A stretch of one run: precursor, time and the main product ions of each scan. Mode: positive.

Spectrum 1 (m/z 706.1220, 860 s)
135.115	49
239.140	100
271.181	46
321.397	44
353.317	46
389.182	59
399.181	49
415.300	59
415.330	73
422.345	61
563.661	56
564.490	49
614.369	66
615.370	51
661.624	63
664.441	49

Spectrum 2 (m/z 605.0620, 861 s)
100.121	18
117.087	12
210.149	13
297.257	14
320.257	41
472.277	15
475.268	21
479.384	21
519.407	13
588.439	12
605.063	100

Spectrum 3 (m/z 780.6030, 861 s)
164.920	50
175.130	40
197.139	40
255.227	42
257.153	85
283.233	65
293.238	44
313.273	42
352.962	46
379.193	46
437.790	52
522.412	42
549.472	56
549.487	97
549.511	100
550.488	46
551.496	63
553.501	54
567.512	52
597.640	38
684.977	38
706.414	38
763.470	44
763.550	98

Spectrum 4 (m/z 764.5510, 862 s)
73.076	45
223.096	28
249.170	27
261.148	28
292.188	51
395.252	27
413.306	24
447.456	38
475.450	27
494.368	28
565.386	30
565.457	24
623.370	24
636.516	24
647.726	26
665.372	26
672.601	26
719.486	27
721.469	27
745.169	30
764.556	100

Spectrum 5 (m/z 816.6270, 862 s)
198.151	1
250.141	1
278.174	1
281.050	1
387.233	1
557.338	1
630.450	2
729.007	1
732.567	2
740.216	1
742.524	1
753.259	2
753.620	1
776.617	1
799.590	1
800.471	1
810.537	2
816.631	100

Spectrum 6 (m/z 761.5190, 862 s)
99.079	18
100.116	8
280.278	5
293.171	6
362.217	8
536.436	11
559.435	6
655.444	7
658.961	5
669.456	6
673.438	6
699.460	5
747.415	5
761.520	100

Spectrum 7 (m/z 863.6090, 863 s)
214.137	5
236.162	6
289.256	5
297.135	8
305.137	4
370.741	8
386.156	4
396.301	6
528.223	4
533.396	4
543.111	5
607.087	4
673.119	5
699.687	4
708.502	4
731.793	4
737.504	4
778.427	4
796.944	6
808.545	4
846.560	5
863.615	100

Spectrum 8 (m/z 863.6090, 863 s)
186.123	14
197.148	26
362.272	14
454.280	13
475.358	21
481.389	34
499.329	14
522.340	27
551.398	16
606.401	13
631.402	19
645.799	19
679.472	18
699.009	18
702.569	12
796.886	16
813.540	18
824.050	14
845.651	26
848.085	15
863.607	100

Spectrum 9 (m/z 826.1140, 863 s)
117.092	61
203.061	56
470.325	56
496.401	58
522.409	69
537.387	78
565.928	67
574.307	72
672.968	69
686.519	56
706.430	100
764.670	53
768.335	53
777.844	56
779.493	50
807.663	53

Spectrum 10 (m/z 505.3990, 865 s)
337.242	82
342.312	86
401.979	95
412.266	95
422.424	91
423.962	100
459.341	86
464.483	82

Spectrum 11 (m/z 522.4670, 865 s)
98.095	7
100.115	7
133.086	8
138.090	37
138.935	7
151.155	9
152.102	60
152.112	100
152.121	34
153.114	36
170.113	15
224.203	7
252.201	19
269.037	7
283.043	11
299.272	9
422.455	7
522.471	7

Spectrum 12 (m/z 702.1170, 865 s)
89.065	13
108.068	8
177.113	5
215.142	6
236.122	6
261.129	5
295.202	5
295.256	6
445.386	6
447.295	5
483.960	5
503.325	5
603.091	8
618.988	5
620.932	5
661.440	5
685.382	6
702.124	100

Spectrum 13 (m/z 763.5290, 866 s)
81.071	5
210.147	4
247.833	28
329.132	4
352.041	4
385.179	6
393.197	7
447.788	4
493.996	4
551.466	6
557.543	4
591.367	5
593.986	13
622.544	4
678.335	6
697.436	4
700.474	4
701.457	7
763.538	100

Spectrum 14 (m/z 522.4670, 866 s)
79.050	7
82.068	7
100.111	4
100.115	4
109.104	7
125.116	7
138.085	9
138.095	14
149.062	5
152.107	100
153.112	9
156.099	4
156.107	6
170.116	12
192.098	5
239.187	8
245.112	5
252.183	4
252.203	14
256.268	6
265.138	4
270.203	5
270.246	6
271.236	4
284.265	4
298.268	4
391.173	4
405.346	5
412.255	6
462.366	4
495.234	4
504.499	6

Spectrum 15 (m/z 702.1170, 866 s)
115.069	23
133.085	40
175.141	24
386.303	21
405.309	20
417.963	21
425.281	23
487.088	22
498.395	22
560.366	20
593.376	37
702.119	100

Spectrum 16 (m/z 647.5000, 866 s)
228.165	7
264.264	5
273.070	5
293.209	8
313.260	7
367.957	6
423.399	6
437.177	6
470.346	5
506.486	7
549.368	10
564.487	6
566.956	5
575.479	8
619.414	6
634.095	12
647.501	100

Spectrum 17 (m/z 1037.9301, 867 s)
530.455	100
531.450	16
531.471	16

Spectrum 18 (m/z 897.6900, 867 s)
391.256	33
441.311	40
460.382	100
483.368	44
484.493	47
530.459	47
541.354	33
717.575	71
723.438	51
735.485	33
737.491	33
750.293	33
777.826	58
812.426	35
813.844	35
893.456	33

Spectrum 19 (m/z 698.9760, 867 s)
177.104	27
178.103	31
271.160	21
273.177	25
286.187	24
316.926	24
401.141	42
426.397	21
429.308	100
496.342	72
499.296	24
523.453	21
523.471	24
583.519	21
585.445	22
603.464	25
636.333	25
663.446	27

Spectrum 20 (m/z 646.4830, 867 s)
180.109	100
436.295	45
516.381	45
532.356	62
546.712	48
572.241	65
611.444	90

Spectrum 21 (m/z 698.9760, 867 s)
175.133	24
274.186	41
293.178	23
301.201	23
306.175	32
344.270	100
356.184	40
363.133	26
375.258	29
381.330	35
434.998	27
439.284	28
459.283	23
471.252	28
489.333	31
510.332	28
524.451	28
561.409	36
564.386	28
585.431	28
586.459	56
655.451	100
662.576	27
680.589	88

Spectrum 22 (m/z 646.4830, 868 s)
267.158	65
413.274	38
461.294	45
482.429	31
491.261	47
563.397	36
601.328	33
605.400	52
610.282	43
617.738	100
629.604	34
630.542	84

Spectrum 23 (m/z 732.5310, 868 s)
74.103	18
115.071	15
123.113	21
175.126	12
291.216	10
301.247	18
359.231	34
446.344	9
536.269	10
578.502	9
592.551	9
648.447	9
650.966	13
651.001	13
656.954	17
659.507	10
689.546	9
693.058	12
732.527	100

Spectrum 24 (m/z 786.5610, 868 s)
99.115	24
274.183	35
279.095	27
416.230	32
538.235	29
538.829	29
543.448	24
553.224	32
556.292	27
559.365	35
599.393	29
639.906	29
647.836	27
650.539	24
701.565	27
702.472	24
707.497	68
712.573	24
723.575	52
724.719	24
734.494	24
735.473	27
738.516	31
746.419	56
746.509	47
769.703	100

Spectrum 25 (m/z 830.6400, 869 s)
222.107	10
337.176	5
355.071	11
363.203	6
410.254	4
437.530	4
606.286	5
627.576	11
675.941	7
688.548	5
727.496	5
766.775	6
813.562	5
830.639	100

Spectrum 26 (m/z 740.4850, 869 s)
100.118	59
115.075	36
145.100	31
183.153	34
279.993	36
321.090	32
331.204	42
336.714	47
337.125	31
371.252	36
390.252	34
446.328	47
461.208	31
527.396	31
574.475	36
576.356	34
588.903	34
612.921	100
619.781	51
665.442	46
668.553	32
689.493	31
698.984	31
699.287	68
703.517	32

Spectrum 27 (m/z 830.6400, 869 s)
190.930	5
194.120	7
239.960	5
319.143	4
379.931	5
415.268	5
420.317	7
423.299	5
479.286	4
516.857	5
530.065	5
531.355	6
557.263	4
557.733	5
562.378	5
583.376	5
588.360	5
592.698	4
605.480	4
657.388	5
661.275	4
707.869	4
732.737	5
765.661	12
812.680	9
813.524	5
814.511	5
830.639	100

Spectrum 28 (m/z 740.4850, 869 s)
115.081	39
179.120	46
190.125	43
270.245	41
291.212	46
329.318	100
411.246	39
412.271	43
481.384	46
547.398	48
550.488	43
554.266	59
590.462	39
652.400	96
694.930	43
696.583	41
697.497	46
712.434	43
740.490	61

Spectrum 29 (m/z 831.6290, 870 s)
281.052	47
355.077	78
357.028	41
371.100	63
429.083	100
437.258	69
534.337	39
548.344	45
641.359	39
653.753	65
687.481	41
693.826	45
754.589	76
770.584	45
782.172	39
826.895	37

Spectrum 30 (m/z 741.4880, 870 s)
139.047	7
387.136	6
409.265	12
461.302	5
468.422	5
486.350	5
626.484	7
700.964	6
721.801	7
723.557	6
735.819	7
741.492	100

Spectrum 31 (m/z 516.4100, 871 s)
258.129	69
288.043	77
332.183	73
471.188	100
516.406	69

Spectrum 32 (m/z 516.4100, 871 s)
149.026	56
174.154	85
175.028	59
205.052	85
227.032	79
277.074	65
301.292	100
302.061	59
385.217	53
443.188	71
498.291	88

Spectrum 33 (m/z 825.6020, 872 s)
60.046	33
151.119	90
157.126	45
169.121	33
179.182	38
197.228	31
263.135	67
375.284	33
389.218	100
448.310	36
488.436	34
513.079	57
544.335	31
549.454	83
631.402	45
634.486	34
707.430	34
726.723	41
763.651	52
780.020	34
790.628	74
805.006	36
810.736	36
813.500	33

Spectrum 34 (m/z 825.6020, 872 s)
70.069	68
203.067	59
253.055	97
302.072	76
349.259	59
358.940	76
533.528	68
562.867	97
581.399	49
656.490	100
668.396	49
703.785	49
741.484	81
754.073	73
763.637	49
772.436	51
776.143	65
789.514	73

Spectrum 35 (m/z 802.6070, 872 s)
107.087	4
298.135	6
309.241	5
329.178	3
335.286	3
405.334	5
425.056	4
433.062	3
445.241	3
449.313	4
457.385	4
526.835	3
539.420	3
549.286	4
549.358	4
564.352	11
609.403	4
667.442	3
718.506	4
749.602	4
757.432	5
761.376	4
775.188	3
788.000	3
802.608	100

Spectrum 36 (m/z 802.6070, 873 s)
59.047	3
114.124	3
139.030	3
322.153	3
339.294	6
365.316	4
442.334	4
505.327	3
528.200	4
619.320	4
630.397	5
702.201	3
717.569	4
757.567	8
761.759	3
775.572	3
777.704	5
802.611	100

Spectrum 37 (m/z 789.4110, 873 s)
175.125	46
223.156	57
231.139	52
289.146	46
329.147	41
450.171	52
460.295	39
460.933	39
474.794	59
512.302	48
553.420	39
559.358	100
643.469	59
725.469	41
727.487	48
727.511	74
729.638	70
747.600	54

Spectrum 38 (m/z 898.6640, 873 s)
99.081	48
101.117	46
159.138	41
175.135	100
186.123	41
215.137	43
233.179	63
244.155	48
273.172	46
407.285	67
488.357	57
510.413	43
534.387	63
563.367	39
575.374	54
645.355	43
679.453	41
727.525	48
732.827	59
733.103	91
794.595	48
812.948	52
841.714	89
856.404	39
862.599	80

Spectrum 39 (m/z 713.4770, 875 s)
111.045	58
187.040	34
207.065	40
278.218	44
307.039	31
402.022	42
439.309	39
543.492	42
578.746	36
586.956	30
597.456	30
608.980	28
613.430	34
631.978	37
639.931	39
651.534	34
677.462	39
687.384	33
692.098	34
713.476	100

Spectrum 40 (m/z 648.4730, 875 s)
98.984	25
169.199	42
170.116	26
264.157	100
265.152	32
321.238	26
326.976	41
355.210	24
385.344	28
406.407	25
453.210	28
457.217	42
515.109	82
517.411	24
551.337	88
608.418	92
613.522	26
621.393	50

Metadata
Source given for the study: cover crops
Preparation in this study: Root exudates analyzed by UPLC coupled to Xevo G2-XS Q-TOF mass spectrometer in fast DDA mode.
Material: root exudate
Study: CoverCrop RootExudates LCMS/MS DDA
